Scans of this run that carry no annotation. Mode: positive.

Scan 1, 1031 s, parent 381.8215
strong (>30%): 226.893 226.909 254.887 293.897
medium (5-30%): 176.981 197.900 215.898 215.906 296.938 336.811

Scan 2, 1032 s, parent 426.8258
strong (>30%): 199.873 226.894 291.834 301.811 314.816 330.817 336.805 354.809 362.832 403.791

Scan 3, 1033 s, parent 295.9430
strong (>30%): 148.991 197.890 208.885 227.900 249.907 253.889
medium (5-30%): 185.951 215.894 217.899 248.965

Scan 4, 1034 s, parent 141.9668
strong (>30%): 84.963 90.949 118.944 120.968 131.971 136.952 136.954
medium (5-30%): 111.966 119.940 119.951

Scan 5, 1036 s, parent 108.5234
strong (>30%): 87.005 96.009 99.948
medium (5-30%): 86.007 88.003 90.948 93.057 94.046 104.965 106.015

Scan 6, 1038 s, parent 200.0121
strong (>30%): 113.962 131.975 159.969
medium (5-30%): 97.968 128.951 141.960 141.970 146.959 148.985 162.969

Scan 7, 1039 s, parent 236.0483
strong (>30%): 176.986
medium (5-30%): 118.941 135.945 136.954 153.958 158.972 162.970 175.019 177.009 177.987

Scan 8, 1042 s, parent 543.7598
strong (>30%): 201.891 226.885 226.896 301.815 328.839 338.796 381.800 391.749 433.967 456.851

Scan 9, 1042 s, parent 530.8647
strong (>30%): 303.823 330.813 334.803 336.797 354.811 381.798 444.811 489.805 503.842 507.822

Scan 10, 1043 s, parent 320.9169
strong (>30%): 197.890 226.894 254.885
medium (5-30%): 180.889 198.897 208.884 215.901 238.918 253.875 280.870

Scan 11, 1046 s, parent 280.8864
strong (>30%): 135.945 136.953 149.023 153.955 176.983 177.986 179.000 196.002 205.015 279.093

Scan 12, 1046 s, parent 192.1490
strong (>30%): 105.071 133.064 135.041
medium (5-30%): 107.049 107.064 120.965 121.968 133.074 166.064 186.971

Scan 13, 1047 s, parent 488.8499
strong (>30%): 226.892 269.877 294.885 301.808 306.005 334.097 336.798 431.798
medium (5-30%): 319.166 419.742

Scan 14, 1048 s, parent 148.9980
strong (>30%): 78.999 83.014 90.903 93.073 107.950 121.040 123.963 131.975 146.962
medium (5-30%): 108.921

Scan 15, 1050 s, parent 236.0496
strong (>30%): 176.985
medium (5-30%): 102.950 106.993 150.967 159.978 162.972 177.962 193.029 194.996 215.903

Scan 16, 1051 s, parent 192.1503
strong (>30%): 133.063 135.043
medium (5-30%): 107.039 114.969 117.037 123.968 133.060 135.055 149.003 184.019

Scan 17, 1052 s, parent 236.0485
strong (>30%): 136.952 158.975 176.983 177.004 177.023
medium (5-30%): 90.947 118.943 132.994 177.987 179.002

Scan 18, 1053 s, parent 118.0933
strong (>30%): 87.003 90.958 113.964
medium (5-30%): 72.936 96.016 96.035 99.945 106.948 112.968 112.990

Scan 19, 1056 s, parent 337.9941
strong (>30%): 180.888 195.876 208.880 225.885 226.890 254.890 256.875 294.971 295.894 298.869

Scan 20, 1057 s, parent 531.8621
strong (>30%): 208.888 285.818 354.811 489.804 489.828
medium (5-30%): 307.795 326.812 336.806 489.834 503.834

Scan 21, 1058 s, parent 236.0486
strong (>30%): 176.983
medium (5-30%): 117.958 125.022 132.995 133.004 136.952 153.957 159.982 175.018 194.992

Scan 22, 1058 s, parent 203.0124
strong (>30%): 116.964 131.976 132.993 133.003 136.954 148.992 156.013 158.974 159.970
medium (5-30%): 174.986

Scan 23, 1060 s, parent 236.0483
strong (>30%): 125.005 132.994 176.986 194.998
medium (5-30%): 90.947 135.948 136.955 152.995 153.955 158.975

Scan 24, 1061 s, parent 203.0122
strong (>30%): 100.970 114.983 118.940 131.974 135.972 136.953 159.970 176.989
medium (5-30%): 148.988 163.974

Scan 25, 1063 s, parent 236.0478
strong (>30%): 176.986 177.989
medium (5-30%): 118.942 132.999 135.944 148.990 153.955 175.015 194.984 194.996

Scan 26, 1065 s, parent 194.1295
strong (>30%): 89.036 100.968 107.052 135.047
medium (5-30%): 78.995 90.044 136.051 138.067 168.925 188.927

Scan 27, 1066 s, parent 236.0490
strong (>30%): 176.986
medium (5-30%): 106.993 132.996 148.982 153.954 154.961 159.988 168.925 195.002 219.030

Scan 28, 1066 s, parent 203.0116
strong (>30%): 113.965 131.977 136.954 141.959 158.971 159.971
medium (5-30%): 107.949 162.962 162.974 182.984

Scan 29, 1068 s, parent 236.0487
strong (>30%): 125.002 158.979 175.014 176.985 177.989 193.034
medium (5-30%): 72.948 106.990 132.996 175.981

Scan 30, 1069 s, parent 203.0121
strong (>30%): 102.945 113.967 118.944 136.954 154.964 159.968
medium (5-30%): 100.971 117.989 132.967 141.957

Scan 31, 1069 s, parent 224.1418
strong (>30%): 91.055 93.070 121.065 165.056
medium (5-30%): 103.053 106.042 119.051 159.943 165.071 166.059

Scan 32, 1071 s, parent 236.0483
strong (>30%): 125.001 176.985 193.031
medium (5-30%): 114.983 117.960 118.945 125.013 152.995 158.975 175.022

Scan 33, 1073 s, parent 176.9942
strong (>30%): 137.039
medium (5-30%): 117.956 120.961 121.042 125.008 130.965 132.993 136.957 143.006 147.010

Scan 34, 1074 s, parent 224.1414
strong (>30%): 91.055 93.070 121.068 165.056
medium (5-30%): 78.051 89.040 92.058 120.060 166.054 196.984

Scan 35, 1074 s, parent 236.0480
strong (>30%): 106.993 152.998 153.957 176.985 193.031
medium (5-30%): 113.063 117.962 131.048 135.946 193.989

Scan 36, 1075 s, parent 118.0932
strong (>30%): 72.935 88.932 105.040 112.052 113.962
medium (5-30%): 96.987

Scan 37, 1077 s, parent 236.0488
strong (>30%): 176.982
medium (5-30%): 106.994 117.961 124.999 125.009 134.983 145.962 158.976 175.021 193.030

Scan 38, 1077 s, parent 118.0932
strong (>30%): 87.905 99.951 111.971 111.985 113.965
medium (5-30%): 101.942 112.904 113.992 115.007

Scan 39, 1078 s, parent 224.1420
strong (>30%): 91.054 93.070 103.052 119.053 121.063 122.074 165.056
medium (5-30%): 136.058 180.905 209.135

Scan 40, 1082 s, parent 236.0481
strong (>30%): 176.984
medium (5-30%): 104.979 125.001 134.986 153.958 154.965 158.978 158.985 193.018 212.969

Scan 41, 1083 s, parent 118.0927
strong (>30%): 113.964
medium (5-30%): 72.907 105.034 105.045 110.021 111.985

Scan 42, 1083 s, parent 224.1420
strong (>30%): 91.053 121.064 165.056
medium (5-30%): 93.069 94.077 95.049 119.066 122.072 141.968 222.115

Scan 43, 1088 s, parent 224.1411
strong (>30%): 91.054 93.069 121.063 165.057
medium (5-30%): 79.054 116.971 120.060 157.996 177.957 214.931

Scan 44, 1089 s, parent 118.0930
strong (>30%): 118.089
medium (5-30%): 77.882 99.949 105.038 113.966 115.976

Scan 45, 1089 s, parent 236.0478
strong (>30%): 106.992 176.986 195.000
medium (5-30%): 100.963 125.005 158.981 159.966 168.033 170.981 194.989

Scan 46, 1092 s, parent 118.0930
strong (>30%): 88.933 89.059 96.011 105.040 113.967 114.042 115.943
medium (5-30%): 102.960 105.875 114.924

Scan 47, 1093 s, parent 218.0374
strong (>30%): 130.978 132.998 158.974 176.986
medium (5-30%): 114.987 118.944 136.953 148.989 177.983 194.995

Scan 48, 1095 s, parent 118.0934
strong (>30%): 87.005 89.951 90.949 102.103 105.034 110.122 110.959 111.971 112.969 113.970

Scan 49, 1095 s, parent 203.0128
strong (>30%): 118.940 132.998 136.954 150.983 154.964 159.972
medium (5-30%): 100.968 136.970 149.020 159.953

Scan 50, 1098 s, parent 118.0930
strong (>30%): 106.918 111.982 113.965
medium (5-30%): 101.980

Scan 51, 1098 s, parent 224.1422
strong (>30%): 91.054 93.072 149.022 165.051
medium (5-30%): 90.050 92.061 119.049 121.063 156.990 166.060

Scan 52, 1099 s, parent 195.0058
strong (>30%): 106.992 135.043
medium (5-30%): 106.076 115.956 135.061 176.068 178.956 185.957 190.927 190.967

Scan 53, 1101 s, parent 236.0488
strong (>30%): 125.002 152.999 175.024 176.979
medium (5-30%): 88.937 132.997 136.952 151.979 158.975 179.000

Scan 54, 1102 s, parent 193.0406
strong (>30%): 107.049 133.063 135.044
medium (5-30%): 90.900 90.948 123.972 136.049 140.147 157.976 188.927

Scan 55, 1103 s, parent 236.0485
strong (>30%): 106.992 125.002 152.998 153.959 175.021 176.983
medium (5-30%): 90.947 117.961 134.987 180.979

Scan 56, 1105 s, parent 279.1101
strong (>30%): 135.944 149.025 153.955 176.984 179.001 202.998
medium (5-30%): 118.943 136.954 158.974 177.989

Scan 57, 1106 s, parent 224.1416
strong (>30%): 91.053 93.071 165.055
medium (5-30%): 93.063 95.056 103.053 121.067 132.956 149.025 177.069

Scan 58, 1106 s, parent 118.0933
strong (>30%): 99.946 107.012 111.985 114.976
medium (5-30%): 73.016 114.902

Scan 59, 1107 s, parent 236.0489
strong (>30%): 176.986
medium (5-30%): 102.950 106.993 124.999 134.995 147.023 158.975 175.017 179.002 193.029

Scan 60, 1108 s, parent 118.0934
strong (>30%): 83.927 98.983 99.018 111.985 112.958 114.047 114.060
